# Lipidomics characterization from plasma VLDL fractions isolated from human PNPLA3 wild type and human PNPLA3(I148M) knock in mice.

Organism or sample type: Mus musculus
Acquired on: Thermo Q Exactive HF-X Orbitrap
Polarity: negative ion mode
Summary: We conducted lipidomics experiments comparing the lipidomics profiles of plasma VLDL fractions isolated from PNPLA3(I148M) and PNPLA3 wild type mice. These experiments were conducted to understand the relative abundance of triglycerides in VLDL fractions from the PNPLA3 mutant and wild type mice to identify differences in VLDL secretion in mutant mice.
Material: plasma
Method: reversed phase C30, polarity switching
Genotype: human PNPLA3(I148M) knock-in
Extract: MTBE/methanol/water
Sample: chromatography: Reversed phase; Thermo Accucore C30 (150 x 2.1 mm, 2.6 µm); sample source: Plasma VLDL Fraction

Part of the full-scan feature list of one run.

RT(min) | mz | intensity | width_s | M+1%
8.46 | 371.9021 | 5.5e4 | 7 | -
8.46 | 598.9220 | 5.2e4 | 8 | -
8.48 | 514.9213 | 7.0e4 | 34 | -
8.48 | 250.9804 | 6.6e4 | 4 | -
8.48 | 267.0679 | 6.4e4 | 9 | -
8.48 | 486.9520 | 6.1e4 | 5 | -
8.49 | 762.6027 | 7.0e4 | 8 | -
8.49 | 403.0933 | 6.9e4 | 15 | -
8.50 | 508.8936 | 5.0e4 | 8 | -
8.52 | 248.8302 | 1.2e5 | 18 | -
8.52 | 362.9415 | 8.5e4 | 18 | -
8.52 | 573.8911 | 7.3e4 | 25 | -
8.53 | 508.8696 | 4.9e4 | 5 | -
8.55 | 227.0280 | 5.3e4 | 5 | -
8.56 | 237.0756 | 5.1e4 | 9 | -
8.58 | 588.8355 | 5.6e4 | 10 | -
8.59 | 334.0267 | 5.6e4 | 11 | -
8.59 | 456.8984 | 5.0e4 | 9 | -
8.62 | 550.9448 | 9.8e4 | 29 | -
8.62 | 294.9540 | 7.4e4 | 4 | -
8.62 | 231.0482 | 7.0e4 | 15 | -
8.64 | 236.9298 | 9.2e4 | 27 | -
8.64 | 838.9478 | 7.1e4 | 49 | -
8.65 | 634.8810 | 9.1e4 | 26 | -
8.67 | 330.1119 | 7.8e4 | 23 | -
8.68 | 522.9103 | 4.9e4 | 14 | -
8.71 | 230.0414 | 7.4e4 | 24 | -
8.73 | 314.9094 | 1.0e5 | 28 | -
8.73 | 372.1274 | 7.3e4 | 15 | -
8.73 | 301.5264 | 6.4e4 | 45 | -
8.73 | 415.9246 | 4.9e4 | 9 | -
8.74 | 253.1448 | 7.8e4 | 18 | -
8.74 | 456.8983 | 5.7e4 | 11 | -
8.76 | 248.8291 | 1.2e5 | 48 | -
8.79 | 249.9640 | 8.7e4 | 12 | -
8.79 | 294.9540 | 7.1e4 | 13 | -
8.79 | 602.8541 | 6.5e4 | 9 | -
8.79 | 278.1110 | 5.2e4 | 5 | -
8.81 | 243.0605 | 7.7e4 | 30 | -
8.81 | 458.8947 | 5.9e4 | 12 | -
8.83 | 249.0099 | 1.4e5 | 17 | -
8.83 | 325.9559 | 6.1e4 | 7 | -
8.83 | 840.9469 | 5.7e4 | 9 | -
8.86 | 353.9548 | 8.7e4 | 31 | -
8.86 | 399.9603 | 6.1e4 | 5 | -
8.87 | 514.9214 | 7.8e4 | 39 | -
8.90 | 346.9976 | 1.3e5 | 13 | -
8.90 | 250.9804 | 9.4e4 | 35 | -
8.90 | 582.8825 | 7.5e4 | 19 | -
8.92 | 224.8230 | 1.5e5 | 33 | -
8.93 | 534.9318 | 7.8e4 | 21 | -
8.93 | 231.0487 | 5.4e4 | 5 | -
8.95 | 325.1843 | 8.3e4 | 35 | -
8.95 | 343.1242 | 7.9e4 | 23 | -
8.96 | 372.1138 | 9.1e4 | 44 | -
8.96 | 339.9045 | 6.2e4 | 7 | -
8.98 | 249.9638 | 9.5e4 | 4 | -
8.99 | 638.8129 | 6.2e4 | 21 | -
9.01 | 253.1447 | 5.3e4 | 7 | -
9.02 | 249.1200 | 8.0e4 | 7 | -
9.02 | 230.0413 | 7.0e4 | 10 | -
9.07 | 224.8203 | 1.4e5 | 66 | -
9.07 | 267.0680 | 7.4e4 | 24 | -
9.07 | 237.0758 | 6.6e4 | 6 | -
9.07 | 372.1274 | 6.4e4 | 7 | -
9.10 | 586.8381 | 5.1e4 | 6 | -
9.11 | 466.9445 | 7.4e4 | 11 | -
9.14 | 314.9095 | 9.0e4 | 21 | -
9.14 | 330.1120 | 7.8e4 | 25 | -
9.14 | 590.8979 | 7.7e4 | 73 | -
9.14 | 362.9412 | 7.1e4 | 9 | -
9.15 | 500.9067 | 8.0e4 | 29 | -
9.15 | 642.8069 | 6.5e4 | 42 | -
9.17 | 540.9241 | 5.2e4 | 7 | -
9.18 | 582.8825 | 6.9e4 | 11 | -
9.20 | 472.9361 | 5.8e4 | 27 | -
9.20 | 384.9484 | 5.7e4 | 12 | -
9.21 | 249.9640 | 9.8e4 | 16 | -
9.23 | 299.0979 | 8.3e4 | 17 | -
9.26 | 484.9549 | 1.0e5 | 62 | -
9.26 | 602.8534 | 7.8e4 | 8 | -
9.27 | 250.9804 | 6.6e4 | 10 | -
9.27 | 230.0414 | 6.3e4 | 12 | -
9.27 | 236.9298 | 6.3e4 | 20 | -
9.27 | 301.5247 | 6.1e4 | 14 | -
9.27 | 237.0757 | 5.6e4 | 7 | -
9.29 | 456.8982 | 6.3e4 | 5 | -
9.29 | 231.0482 | 6.3e4 | 9 | -
9.29 | 492.8564 | 5.1e4 | 9 | -
9.30 | 249.1157 | 1.0e5 | 43 | -
9.30 | 458.8948 | 7.5e4 | 29 | -
9.30 | 634.8820 | 5.5e4 | 9 | -
9.30 | 227.0281 | 4.9e4 | 7 | -
9.32 | 280.0898 | 8.7e4 | 13 | -
9.32 | 244.1139 | 8.4e4 | 118 | -
9.32 | 542.8535 | 6.0e4 | 12 | -
9.33 | 538.9265 | 1.3e5 | 22 | -
9.33 | 249.9639 | 8.8e4 | 10 | -
9.33 | 219.0984 | 7.4e4 | 15 | -
9.33 | 311.1692 | 7.1e4 | 22 | -
